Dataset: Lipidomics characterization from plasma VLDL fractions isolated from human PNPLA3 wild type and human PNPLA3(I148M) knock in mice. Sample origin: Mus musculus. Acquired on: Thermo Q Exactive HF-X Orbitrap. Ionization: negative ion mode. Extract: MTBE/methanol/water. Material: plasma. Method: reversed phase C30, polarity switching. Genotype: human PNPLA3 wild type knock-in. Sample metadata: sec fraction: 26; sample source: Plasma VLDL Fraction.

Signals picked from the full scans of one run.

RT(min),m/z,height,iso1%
13.12,346.8721,1.4e6,-
13.12,348.8698,9.4e5,-
13.12,248.9022,8.4e5,-
13.12,356.9011,5.2e5,-
13.12,560.8765,5.1e5,-
13.14,714.5095,8.5e5,44
13.14,344.9794,6.4e5,-
13.14,572.8877,3.4e5,-
13.18,249.0066,3.4e5,-
13.20,797.6059,2.8e7,47
13.20,865.5931,9.5e5,52
13.20,518.9156,6.6e5,-
13.20,470.9391,4.2e5,-
13.20,550.8801,3.5e5,-
13.21,796.5999,1.8e6,-
13.21,504.9004,6.6e5,-
13.21,813.5991,4.0e5,61
13.21,482.9576,3.7e5,-
13.22,885.5517,2.0e7,52
13.22,953.5386,6.4e5,56
13.22,536.8641,3.2e5,-
13.25,248.8998,7.9e5,-
13.28,828.5778,6.0e6,51
13.28,836.5827,3.5e5,56
13.31,249.0434,7.9e5,-
13.33,746.5148,2.0e6,43
13.33,348.8698,5.2e5,-
13.37,854.5925,7.3e5,55
13.39,810.5674,5.6e5,54
13.39,772.5305,3.2e5,51
13.40,861.5515,1.3e6,46
13.40,248.9050,6.3e5,-
13.42,383.0800,4.2e5,-
13.42,816.5773,4.0e5,44
13.43,248.9972,3.4e5,-
13.49,840.5775,9.0e5,46
13.49,248.9649,8.9e5,-
13.49,249.0496,5.1e5,-
13.52,709.5534,2.2e6,43
13.56,248.9035,8.0e5,-
13.61,748.5302,8.4e5,43
13.61,249.0421,7.5e5,-
13.69,346.8722,1.4e6,-
13.69,348.8699,9.2e5,-
13.69,212.9106,3.8e5,-
13.74,816.5778,1.2e6,51
13.74,722.5146,9.0e5,47
13.74,812.5830,8.5e5,55
13.76,838.5986,7.0e5,51
13.79,249.0486,7.7e5,-
13.79,248.9407,3.5e5,-
13.81,306.1060,3.3e5,-
13.82,346.8721,8.7e5,-
13.82,348.8699,6.6e5,-
13.82,226.9784,6.4e5,-
13.83,887.5672,9.4e5,55
13.83,248.9011,8.7e5,-
13.87,212.9106,9.5e5,-
13.90,249.0418,6.4e5,-
13.97,878.5935,1.3e7,54
14.00,946.5810,5.6e5,62
14.01,775.5986,8.3e5,51
14.03,778.5620,3.0e6,46
14.10,872.5651,1.6e6,-
14.12,940.5527,4.3e5,48
14.14,804.5778,3.6e7,47
14.14,873.5683,7.9e5,35
14.14,201.1440,3.3e5,17
14.20,249.0463,8.2e5,-
14.20,248.8967,5.3e5,-
14.20,832.5998,3.5e5,-
14.22,830.5936,2.3e6,-
14.22,570.8906,3.3e5,-
14.26,831.5971,1.2e6,-
14.28,790.5409,1.6e6,51
14.28,881.6120,3.3e5,-
14.29,249.0417,5.7e5,-
14.29,348.8698,3.4e5,-
14.35,426.9681,1.2e6,-
14.35,990.5681,3.6e5,58
14.37,854.5935,3.1e7,51
14.37,922.5809,1.4e6,62
14.37,518.9158,4.1e5,-
14.37,552.8772,3.6e5,-
14.37,470.9390,3.6e5,-
14.37,506.8972,3.3e5,-
14.38,887.5665,3.2e5,56
14.41,248.9031,7.7e5,-
14.41,502.9033,4.5e5,21
14.45,249.0471,8.2e5,-
14.48,312.0428,4.9e5,-
14.51,1027.8678,2.5e6,74
14.51,1095.8548,3.4e5,85
14.57,1007.8991,3.8e5,81
14.59,468.9419,3.5e5,-
14.60,830.5937,3.5e7,51
14.60,898.5808,1.8e6,52
14.60,504.9003,5.3e5,19
14.60,966.5677,3.8e5,59
14.60,207.6479,3.6e5,-
14.64,516.9187,3.7e5,27
14.67,766.5407,3.1e6,48
14.70,248.9402,3.4e5,-
14.79,249.0412,4.8e5,-
14.79,249.0059,3.2e5,-
14.81,248.9020,8.6e5,-
14.82,346.8721,8.9e5,-
14.82,348.8699,7.2e5,-
14.82,356.9012,3.4e5,-
14.91,742.5411,1.2e6,46
15.03,346.8721,1.1e6,-
15.03,348.8698,7.8e5,-
15.03,249.0435,7.8e5,-
15.03,880.6092,3.3e5,58
15.04,856.6090,3.7e6,54
15.04,356.9012,3.5e5,-
15.09,774.5459,1.8e6,50
15.09,248.9636,9.8e5,-
15.09,248.9000,8.2e5,-
15.10,249.0494,4.9e5,-
15.12,212.9106,3.5e5,-
15.19,248.9044,6.0e5,-
15.24,248.8965,5.5e5,-
15.25,790.5982,4.7e5,42
15.27,868.6088,3.9e5,58
15.37,776.5615,1.8e6,50
15.45,248.9406,3.5e5,-
15.49,750.5456,1.1e6,50
15.51,844.6088,7.9e5,53
15.51,249.0417,6.9e5,-
15.54,248.9011,8.2e5,-
15.58,248.9060,3.3e5,-
15.63,249.0490,6.6e5,-
15.64,346.8721,9.3e5,-
15.64,348.8698,5.9e5,-
15.67,829.6460,9.4e5,52
15.78,806.5934,8.4e5,45
15.79,752.5614,1.2e6,48
15.81,248.9645,7.7e5,-
15.82,803.6300,6.4e5,52
15.84,832.6093,4.9e6,52
15.84,248.9000,8.7e5,-
15.84,249.0500,5.3e5,-
15.85,900.5967,3.8e5,46
15.88,855.6614,2.7e6,53
15.88,248.9448,3.4e5,-
15.88,249.0059,3.3e5,-
15.91,249.0469,8.4e5,-
15.91,248.8962,4.5e5,-
15.97,248.9036,7.5e5,-
15.98,248.9637,1.0e6,-
16.01,728.5617,5.5e5,53
16.01,346.8722,4.7e5,-
16.08,249.0499,4.4e5,-
16.14,829.6460,8.7e5,48
16.19,248.9036,7.6e5,-
16.29,858.6247,4.2e5,50
16.40,843.6614,7.4e5,45
16.44,249.0467,8.6e5,-
16.46,346.8721,7.4e5,-
16.46,348.8696,4.5e5,-
16.49,248.9643,8.8e5,-
16.52,348.8698,4.9e5,-
16.52,248.9406,3.4e5,-
16.53,248.8970,5.7e5,-
16.56,249.0493,5.8e5,-
16.59,249.0420,5.8e5,-
16.62,802.5777,6.4e5,50
16.62,248.9044,6.0e5,-
16.70,280.9399,4.8e5,-
16.73,248.9638,9.2e5,-
16.77,249.0431,7.6e5,-
16.85,804.5932,9.1e5,56
16.92,249.0424,7.1e5,-
16.94,778.5770,4.8e5,54
16.99,248.9448,3.3e5,-
17.02,857.6770,1.1e7,52
17.02,925.6644,7.7e5,49
17.07,242.9436,5.3e5,-
17.07,249.0059,3.5e5,-
17.10,248.9638,9.4e5,-
17.13,713.6216,7.2e5,47
17.15,780.5931,9.3e5,55
17.15,249.0447,7.9e5,-
17.18,854.6744,7.1e5,59
17.24,831.6617,5.2e6,54
17.24,899.6484,3.5e5,57
17.25,248.9638,9.3e5,-
17.27,249.0495,6.1e5,-
17.28,346.8721,6.2e5,-
17.28,248.9049,5.9e5,-
17.28,348.8698,4.4e5,-
17.28,498.7853,3.9e5,-
17.32,756.5927,4.6e5,44
17.38,828.6588,9.8e5,49
17.40,248.8999,8.6e5,-
17.41,346.8720,5.2e5,-
17.50,248.8973,5.5e5,-
17.57,346.8722,3.6e5,-
17.57,348.8698,3.3e5,-
17.60,248.9585,7.1e5,-
17.71,248.9405,3.5e5,-
17.84,845.6771,1.3e6,65
17.84,248.8997,7.7e5,-
17.87,249.0445,8.7e5,-
17.88,346.8721,6.0e5,-
17.88,348.8698,4.1e5,-
17.91,248.9615,3.2e6,-
17.96,248.9041,7.2e5,-
17.96,249.0496,6.0e5,-
17.97,1011.8724,4.4e5,62
18.00,692.6211,9.1e5,47
18.01,760.6093,4.2e5,61
18.04,249.0458,8.5e5,-
18.07,248.8973,6.0e5,-
18.09,248.9005,8.3e5,-
18.19,666.6056,6.8e5,54
18.19,734.5938,3.3e5,54
18.24,346.8723,5.3e5,-
18.24,348.8699,3.6e5,-
18.35,859.6928,2.7e6,50
18.37,856.6905,4.1e5,53
18.47,249.0062,3.4e5,-
18.49,1011.8730,8.5e5,84
18.55,248.9448,3.7e5,-
18.59,249.0019,3.3e5,-
18.60,346.8721,6.1e5,-
18.60,348.8698,4.1e5,-
18.62,248.9043,8.0e5,-
18.83,249.0020,3.4e5,-
18.89,249.0424,6.9e5,-
18.93,248.9012,8.4e5,-
18.93,249.0498,5.1e5,-
19.01,346.8723,4.0e5,-
19.02,249.0468,8.6e5,-
19.04,248.8975,6.2e5,-
19.10,694.6368,9.3e5,43
19.11,762.6266,3.4e5,63
19.17,248.8963,5.2e5,-
19.29,346.8723,4.4e5,-
19.29,348.8698,3.5e5,-
19.58,249.0422,5.5e5,-
19.65,249.0459,8.5e5,-
19.65,248.8967,4.8e5,-
19.74,249.0417,5.7e5,-
19.84,346.8722,3.7e5,-
19.90,248.9008,8.4e5,-
20.32,248.9046,6.1e5,-
20.38,249.0454,8.8e5,-
20.38,248.8967,5.3e5,-
20.70,248.9006,9.2e5,-
20.70,248.9970,3.4e5,-
20.73,249.0494,7.9e5,-
20.82,248.9040,7.2e5,-
20.85,248.9406,3.6e5,-
20.90,249.0020,3.2e5,-
20.96,248.9577,4.7e5,-
21.07,280.9829,4.8e5,-
21.07,249.0060,3.7e5,-
21.10,248.9011,8.4e5,-
21.14,248.9047,6.7e5,-
21.23,248.9014,9.7e5,-
21.23,249.0414,5.6e5,-
21.23,249.0057,3.5e5,-
21.26,504.9004,3.8e5,21
21.27,520.9107,1.9e6,11
21.27,249.0449,1.0e6,-
21.27,248.9929,6.2e5,-
21.40,346.8721,3.4e5,-
21.42,249.0018,3.2e5,-
21.51,230.0472,6.2e5,16
21.65,249.0075,3.5e5,-
21.70,249.0412,5.5e5,-
21.71,248.9020,9.3e5,-
21.72,353.9548,3.8e5,-
21.74,280.9398,2.4e6,-
21.74,331.9729,3.6e5,-
21.78,556.5016,4.7e5,-
21.78,639.5931,3.4e5,63
21.81,426.9681,4.1e6,10
21.84,249.0453,9.3e5,-
21.84,248.9045,6.7e5,-
21.92,249.0413,5.8e5,-
21.93,249.0056,3.6e5,-
21.96,248.9618,1.9e7,8
21.96,331.9728,9.4e5,-
21.96,251.0915,6.8e5,-
21.96,343.1239,5.9e5,-
21.96,212.9876,4.2e5,-
21.96,346.9974,3.7e5,-
21.96,399.9602,3.4e5,-
21.96,300.0817,3.4e5,-
21.96,334.9976,3.2e5,-
21.97,357.1033,3.5e7,11
21.97,329.1082,6.9e6,9
21.97,243.1100,6.8e6,9
21.97,286.0659,4.2e6,7
21.97,279.0867,3.7e6,10
21.97,343.0874,3.4e6,11
21.97,316.9481,3.4e6,7
21.97,289.1156,3.0e6,11
21.97,229.0941,2.9e6,10
21.97,265.0712,2.0e6,11
21.97,275.1001,1.7e6,10
21.97,263.9853,1.3e6,-
21.97,452.9233,1.3e6,12
21.97,247.1052,8.8e5,12
21.97,316.0963,7.3e5,-
21.97,378.9187,5.0e5,-
21.97,201.0988,4.8e5,-
21.97,287.0983,4.8e5,-
21.97,355.0873,4.6e5,-
21.97,369.1029,4.4e5,-
21.97,238.9317,4.4e5,-
21.97,272.0505,4.3e5,-
21.97,374.9071,3.7e5,-
21.97,264.9343,3.6e5,-
21.97,226.9657,3.6e5,-
21.97,294.9534,3.2e5,-
21.99,371.1188,8.8e5,-
21.99,244.0553,8.7e5,-
21.99,249.0488,7.2e5,-
21.99,306.9193,6.1e5,-
21.99,310.9313,5.8e5,-
21.99,299.0976,5.6e5,-
21.99,372.1136,5.5e5,-
22.00,285.9673,3.3e5,-
22.02,353.9548,6.0e5,-
22.05,384.9357,3.6e6,6
22.05,248.9850,1.2e6,-
22.05,248.9391,4.3e5,-
22.06,583.5301,6.6e5,-
22.06,293.1762,6.2e5,24
22.06,639.5929,3.9e5,-
22.07,502.9032,3.2e5,-
22.11,249.0476,9.1e5,-
22.11,248.9045,7.0e5,-
22.11,222.9691,3.3e5,-
22.15,770.9620,3.3e5,-
22.22,426.9682,4.5e6,9
22.27,611.5615,4.7e5,-
22.30,248.8993,9.6e5,-
22.30,725.6428,6.1e5,-
22.31,399.9601,3.3e5,-
22.31,509.4942,3.3e5,-
22.33,248.9618,1.9e7,8
22.33,279.0868,3.7e6,11
22.33,452.9233,1.1e6,-
22.33,371.1188,1.0e6,-
22.33,306.9193,6.2e5,-
22.33,372.1134,5.1e5,-
22.33,378.9186,4.9e5,-
22.33,299.0976,4.6e5,-
22.33,212.9876,3.8e5,-
22.33,237.0758,3.8e5,-
22.33,264.9345,3.3e5,-
22.34,329.1082,5.7e6,11
22.34,286.0659,4.0e6,10
22.34,316.9481,3.0e6,8
22.34,263.9853,1.3e6,-
22.34,244.0554,6.7e5,-
22.34,343.1238,6.1e5,-
22.34,242.9435,4.7e5,-
22.34,374.9070,4.6e5,-
22.34,369.1031,4.2e5,-
22.34,287.0984,4.0e5,-
22.34,290.1192,3.7e5,-
22.35,357.1033,3.4e7,11
22.35,315.0926,7.2e6,9
22.35,343.0874,3.2e6,10
22.35,265.0712,2.1e6,11
22.35,331.9729,8.4e5,-
22.35,251.0915,7.8e5,-
22.35,244.1135,6.0e5,-
22.35,355.0873,4.3e5,-
22.35,310.9313,4.3e5,-
22.35,238.9317,4.3e5,-
22.35,701.5852,3.2e5,-
22.37,312.0429,2.6e6,8
22.37,383.0800,1.3e6,14
22.37,306.1059,1.2e6,-
22.37,226.9784,9.8e5,-
22.37,730.6201,8.4e5,31
22.37,353.9548,6.0e5,-
22.37,346.9975,3.4e5,-
22.38,746.6151,1.2e6,-
22.38,249.0039,3.4e5,-
22.38,495.4791,3.2e5,-
22.40,481.4634,4.2e5,-
22.43,248.9037,8.0e5,-
22.46,248.8968,6.1e5,-
22.46,248.9449,3.3e5,-
22.47,249.0063,3.6e5,-
22.52,426.9682,4.5e6,-
22.52,528.4701,4.6e5,-
22.52,280.9829,4.1e5,-
22.57,427.9716,4.3e5,-
22.57,248.9407,3.7e5,-
22.65,249.0503,4.3e5,-
22.65,249.0059,3.2e5,-
